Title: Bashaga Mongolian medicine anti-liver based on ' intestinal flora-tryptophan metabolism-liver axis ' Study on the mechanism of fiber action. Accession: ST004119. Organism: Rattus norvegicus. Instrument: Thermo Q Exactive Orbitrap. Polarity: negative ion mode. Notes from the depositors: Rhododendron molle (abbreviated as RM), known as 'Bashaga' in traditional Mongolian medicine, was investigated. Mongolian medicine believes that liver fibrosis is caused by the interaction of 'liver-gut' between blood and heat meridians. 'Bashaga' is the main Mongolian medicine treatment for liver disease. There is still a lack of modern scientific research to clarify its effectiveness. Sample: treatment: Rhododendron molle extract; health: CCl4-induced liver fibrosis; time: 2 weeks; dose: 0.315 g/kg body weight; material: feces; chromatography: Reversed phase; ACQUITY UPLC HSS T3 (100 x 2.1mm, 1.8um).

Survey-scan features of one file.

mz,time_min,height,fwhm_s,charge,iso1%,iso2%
339.2533,6.42,9.9e4,15,-,-,-
146.9599,6.42,9.9e4,84,-,-,-
373.2048,6.42,8.9e4,9,-,-,-
522.3511,6.42,6.3e4,26,-,-,-
479.3001,6.42,5.6e4,15,-,-,-
421.2953,6.42,4.9e4,11,-,-,-
507.3679,6.42,4.5e4,19,-,-,-
424.2775,6.42,4.2e4,15,-,-,-
565.3747,6.42,4.1e4,17,-,-,-
308.8634,6.42,4.1e4,20,-,-,-
510.3506,6.42,3.6e4,15,-,-,-
207.1018,6.42,3.5e4,17,-,-,-
190.0135,6.42,3.5e4,41,-,-,-
583.3842,6.42,3.3e4,11,-,-,-
283.1911,6.46,3.0e5,9,-,-,-
465.3215,6.46,2.5e5,22,1,31,-
659.3177,6.46,2.4e5,11,1,45,-
565.2832,6.46,1.2e5,19,-,-,-
563.1451,6.46,1.2e5,9,-,-,-
618.3039,6.46,1.1e5,11,-,-,-
511.3635,6.46,9.3e4,20,-,-,-
465.2311,6.46,5.6e4,15,-,-,-
468.3056,6.46,5.1e4,22,-,-,-
443.3012,6.46,4.4e4,17,-,-,-
148.9176,6.46,4.3e4,13,-,-,-
559.3276,6.46,3.3e4,43,-,-,-
501.2885,6.50,3.1e5,11,-,-,-
388.3063,6.50,1.9e5,13,-,-,-
441.3000,6.50,1.3e5,9,-,-,-
249.1127,6.50,1.2e5,9,-,-,-
417.3004,6.50,1.1e5,11,-,-,-
363.2175,6.50,1.1e5,11,-,-,-
476.3461,6.50,1.0e5,28,-,-,-
325.2016,6.50,3.3e4,26,-,-,-
146.0235,6.50,3.1e4,9,-,-,-
209.9482,6.53,2.0e5,22,-,-,-
496.3025,6.53,1.9e5,13,-,-,-
287.1647,6.53,1.3e5,9,-,-,-
361.2412,6.53,1.3e5,9,-,-,-
433.2591,6.53,1.2e5,11,-,-,-
531.3313,6.53,1.1e5,13,-,-,-
469.3159,6.53,6.6e4,43,-,-,-
125.8718,6.53,6.0e4,15,-,-,-
207.8361,6.53,5.7e4,11,-,-,-
249.8485,6.53,5.5e4,11,-,-,-
631.2567,6.53,5.4e4,15,-,-,-
562.3145,6.53,4.6e4,11,-,-,-
184.9013,6.53,4.0e4,17,-,-,-
417.2644,6.57,1.3e5,13,-,-,-
350.2366,6.57,9.3e4,9,-,-,-
383.1895,6.57,7.7e4,13,-,-,-
158.9774,6.57,3.7e4,11,-,-,-
617.2410,6.60,1.7e5,13,-,-,-
504.3688,6.60,1.5e5,13,-,-,-
538.3538,6.60,1.4e5,7,-,-,-
510.3250,6.60,1.2e5,9,-,-,-
489.3579,6.60,8.7e4,9,-,-,-
419.2434,6.60,8.5e4,11,-,-,-
527.2677,6.60,7.6e4,20,-,-,-
362.8750,6.60,7.4e4,43,-,-,-
640.4502,6.60,6.9e4,26,-,-,-
481.2979,6.60,6.1e4,13,-,-,-
537.2520,6.60,5.1e4,22,-,-,-
447.3114,6.64,5.9e5,24,1,33,-
618.1732,6.64,3.6e5,15,1,35,98
621.3998,6.64,3.2e5,9,-,-,-
623.3247,6.64,2.7e5,11,1,32,-
610.2225,6.64,2.4e5,11,1,44,28
915.6702,6.64,2.2e5,7,1,53,-
194.0813,6.64,1.9e5,7,-,-,-
408.2515,6.64,1.3e5,11,-,-,-
405.2309,6.64,1.2e5,15,-,-,-
331.1911,6.64,9.6e4,13,-,-,-
129.9745,6.64,9.2e4,76,-,-,-
439.2847,6.64,7.7e4,13,-,-,-
381.2254,6.64,7.3e4,17,-,-,-
603.2618,6.68,5.8e5,17,-,-,-
215.1645,6.68,4.3e5,9,-,-,-
475.3431,6.68,3.2e5,28,-,-,-
467.3136,6.68,2.3e5,15,1,26,-
316.0823,6.68,1.5e5,6,-,-,-
638.2455,6.68,1.2e5,11,-,-,-
931.6627,6.68,7.9e4,13,-,-,-
403.2957,6.68,7.6e4,11,-,-,-
225.1489,6.68,6.2e4,43,-,-,-
593.2323,6.68,6.2e4,13,-,-,-
467.2839,6.68,5.0e4,15,-,-,-
144.8644,6.68,4.8e4,26,-,-,-
540.3612,6.68,4.5e4,22,-,-,-
190.8577,6.68,4.4e4,24,-,-,-
552.1072,6.68,4.1e4,9,-,-,-
403.2484,6.71,4.0e5,11,1,33,-
917.6853,6.71,3.4e5,11,1,53,-
450.2624,6.71,3.4e5,13,1,22,-
506.2491,6.71,3.3e5,11,1,17,-
523.2396,6.71,2.8e5,11,-,-,-
489.1938,6.71,2.4e5,13,1,36,-
671.2490,6.71,1.6e5,15,-,-,-
345.2102,6.71,1.6e5,15,-,-,-
587.2888,6.71,1.2e5,13,-,-,-
